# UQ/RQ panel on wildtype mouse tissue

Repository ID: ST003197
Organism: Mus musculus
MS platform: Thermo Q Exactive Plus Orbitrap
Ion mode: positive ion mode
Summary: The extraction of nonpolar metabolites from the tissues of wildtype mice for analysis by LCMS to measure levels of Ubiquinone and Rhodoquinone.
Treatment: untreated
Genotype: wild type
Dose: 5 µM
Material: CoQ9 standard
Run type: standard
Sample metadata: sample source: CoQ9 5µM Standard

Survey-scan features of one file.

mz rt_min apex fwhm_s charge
761.577 7.95 1.1e4 6 -
855.650 7.96 1.4e4 7 1
628.605 7.96 1.2e4 10 -
925.691 7.97 2.4e4 16 -
858.672 7.97 1.4e4 33 -
799.584 7.97 1.4e4 6 -
811.578 7.97 1.4e4 6 -
767.537 7.97 1.3e4 21 -
943.711 7.97 1.3e4 8 -
730.564 7.97 1.3e4 63 -
670.425 7.97 1.1e4 20 -
951.702 7.98 1.6e4 9 -
857.673 7.98 1.3e4 6 -
675.499 7.98 1.2e4 8 -
851.586 7.98 1.1e4 9 -
810.567 7.98 1.0e4 4 -
649.452 8.01 1.7e4 11 -
633.453 8.01 1.3e4 17 -
853.615 8.01 1.1e4 5 -
783.596 8.01 1.0e4 6 -
947.697 8.01 1.2e4 2 -
788.599 8.01 1.2e4 4 -
929.682 8.02 1.7e4 20 -
811.565 8.02 1.5e4 1 -
687.443 8.02 1.5e4 10 -
787.585 8.02 1.4e4 4 -
901.692 8.02 1.4e4 4 -
648.465 8.02 1.1e4 9 -
796.550 8.02 1.0e4 1 -
785.575 8.02 1.6e4 23 -
799.577 8.03 1.6e4 2 -
942.726 8.03 1.2e4 2 -
903.673 8.03 1.2e4 12 -
825.593 8.03 1.0e4 4 -
871.736 8.03 2.3e4 18 -
887.702 8.03 2.0e4 4 -
773.574 8.03 1.5e4 57 -
864.655 8.03 1.2e4 8 -
703.415 8.03 1.8e4 1 -
940.743 8.03 1.6e4 2 -
941.719 8.03 1.5e4 1 -
687.436 8.03 1.3e4 2 -
835.595 8.03 1.2e4 10 -
926.710 8.04 1.7e4 9 -
890.665 8.04 1.6e4 1 -
858.671 8.04 1.5e4 9 -
671.468 8.04 1.3e4 8 -
803.598 8.04 1.0e4 6 -
872.731 8.04 1.2e4 2 -
930.685 8.04 1.0e4 4 -
619.437 8.05 1.5e4 16 -
603.441 8.05 1.1e4 2 -
644.501 8.05 2.6e4 91 -
793.593 8.05 1.2e4 3 -
658.516 8.06 1.7e4 3 -
813.611 8.06 1.4e4 1 -
776.578 8.06 1.3e4 14 -
775.575 8.06 1.3e4 12 -
631.473 8.06 1.2e4 2 -
889.679 8.06 2.8e4 7 -
898.757 8.06 2.6e4 26 -
632.639 8.06 1.9e4 44 -
863.640 8.06 1.8e4 4 -
841.694 8.06 1.7e4 6 1
943.720 8.06 1.7e4 13 1
857.663 8.06 1.6e4 4 -
787.596 8.06 1.4e4 3 -
947.698 8.06 1.4e4 3 -
655.491 8.06 1.1e4 12 -
837.613 8.06 1.1e4 1 1
859.669 8.06 1.1e4 8 -
786.598 8.06 1.0e4 2 -
955.723 8.06 1.0e4 2 -
610.595 8.06 2.3e4 102 -
729.408 8.06 2.1e4 1 -
811.572 8.06 1.8e4 5 -
813.604 8.06 1.6e4 3 -
903.640 8.06 1.6e4 2 -
953.715 8.06 1.4e4 22 -
950.694 8.06 1.2e4 27 -
967.706 8.06 1.1e4 6 -
902.711 8.06 1.1e4 2 -
975.758 8.06 1.0e4 1 -
757.580 8.07 1.1e4 6 -
924.769 8.07 2.4e4 10 -
932.687 8.07 1.8e4 14 -
819.598 8.07 1.2e4 7 -
802.597 8.07 1.2e4 5 -
677.480 8.07 1.6e4 40 -
945.709 8.07 1.4e4 15 -
773.579 8.07 1.3e4 2 -
855.652 8.07 1.3e4 5 -
673.503 8.07 1.1e4 2 -
837.594 8.07 1.1e4 1 -
687.444 8.07 1.6e4 7 -
799.582 8.07 1.4e4 2 -
648.475 8.07 1.2e4 2 -
835.589 8.07 1.2e4 2 -
785.580 8.08 1.4e4 1 -
773.570 8.08 1.3e4 6 -
856.653 8.08 1.2e4 1 -
901.676 8.08 1.0e4 2 -
887.693 8.08 2.4e4 53 -
635.460 8.08 1.8e4 4 -
916.697 8.08 1.5e4 1 -
903.652 8.08 1.2e4 2 -
796.538 8.08 1.2e4 5 -
732.548 8.08 1.3e4 3 -
703.417 8.08 1.9e4 1 -
657.507 8.09 1.5e4 40 -
810.548 8.09 1.2e4 1 -
673.491 8.09 1.2e4 2 -
659.522 8.09 1.1e4 1 -
927.700 8.09 1.8e4 4 -
787.591 8.09 1.5e4 1 -
729.423 8.09 1.2e4 4 -
655.382 8.09 1.1e4 9 -
614.480 8.09 1.3e4 4 -
801.599 8.09 1.2e4 2 -
633.458 8.09 1.4e4 7 -
811.577 8.09 1.3e4 2 -
661.494 8.10 1.4e4 5 -
751.526 8.10 1.3e4 3 -
859.673 8.10 1.1e4 2 -
890.679 8.10 1.3e4 5 -
642.513 8.10 1.8e4 92 -
927.696 8.10 1.6e4 1 -
899.728 8.10 1.5e4 1 -
633.451 8.10 1.5e4 1 -
793.583 8.10 1.3e4 2 -
677.477 8.10 1.4e4 2 -
835.594 8.10 1.1e4 3 -
810.567 8.11 1.0e4 9 -
703.404 8.11 2.0e4 5 -
648.471 8.11 1.1e4 3 -
737.535 8.11 1.7e4 2 -
747.549 8.11 1.1e4 2 -
645.495 8.11 1.1e4 2 -
642.516 8.11 1.7e4 3 -
792.599 8.11 1.2e4 3 -
753.510 8.11 1.1e4 4 -
901.682 8.12 1.2e4 1 -
927.191 8.12 1.1e4 2 -
699.405 8.12 1.1e4 45 -
649.448 8.12 1.9e4 8 1
703.416 8.12 1.5e4 2 -
760.575 8.12 1.2e4 7 -
619.436 8.13 1.8e4 6 -
947.695 8.13 1.1e4 3 -
841.677 8.13 1.2e4 2 -
880.628 8.14 1.6e4 5 -
759.568 8.14 1.3e4 2 -
951.694 8.14 1.6e4 4 -
944.731 8.14 1.1e4 1 -
825.600 8.14 1.1e4 3 -
925.692 8.14 2.2e4 2 1
941.730 8.14 2.0e4 29 -
929.671 8.14 1.8e4 5 -
639.417 8.14 1.6e4 2 -
801.602 8.14 1.6e4 2 -
839.661 8.14 1.5e4 3 1
821.607 8.14 1.1e4 5 -
833.438 8.14 1.1e4 57 1
853.617 8.14 1.0e4 1 -
902.707 8.14 1.0e4 2 -
906.664 8.15 2.2e4 14 -
713.440 8.15 2.1e4 17 -
940.745 8.15 2.1e4 13 -
927.707 8.15 2.0e4 1 -
949.689 8.15 1.8e4 7 -
632.637 8.15 1.8e4 7 -
671.460 8.15 1.5e4 2 -
813.604 8.15 1.5e4 4 -
947.705 8.15 1.4e4 1 -
851.595 8.15 1.2e4 2 -
827.612 8.15 1.2e4 2 -
673.507 8.15 1.2e4 3 -
777.577 8.15 1.1e4 6 -
809.578 8.15 1.1e4 3 -
751.526 8.15 1.4e4 6 -
748.549 8.15 1.2e4 6 -
666.459 8.15 1.1e4 11 -
932.684 8.15 1.6e4 5 -
942.719 8.15 1.0e4 3 -
733.548 8.16 1.3e4 3 -
753.517 8.16 1.3e4 4 -
792.592 8.16 1.1e4 3 -
617.470 8.16 1.1e4 2 -
755.566 8.16 1.1e4 2 -
703.404 8.16 2.0e4 2 -
941.738 8.16 1.8e4 1 -
814.646 8.16 1.2e4 1 -
797.553 8.16 1.1e4 1 -
841.700 8.16 1.7e4 4 -
811.579 8.16 1.3e4 1 -
748.558 8.16 1.2e4 1 -
837.598 8.17 1.2e4 1 -
890.662 8.17 1.4e4 2 -
950.708 8.17 1.0e4 2 -
767.537 8.17 1.4e4 9 -
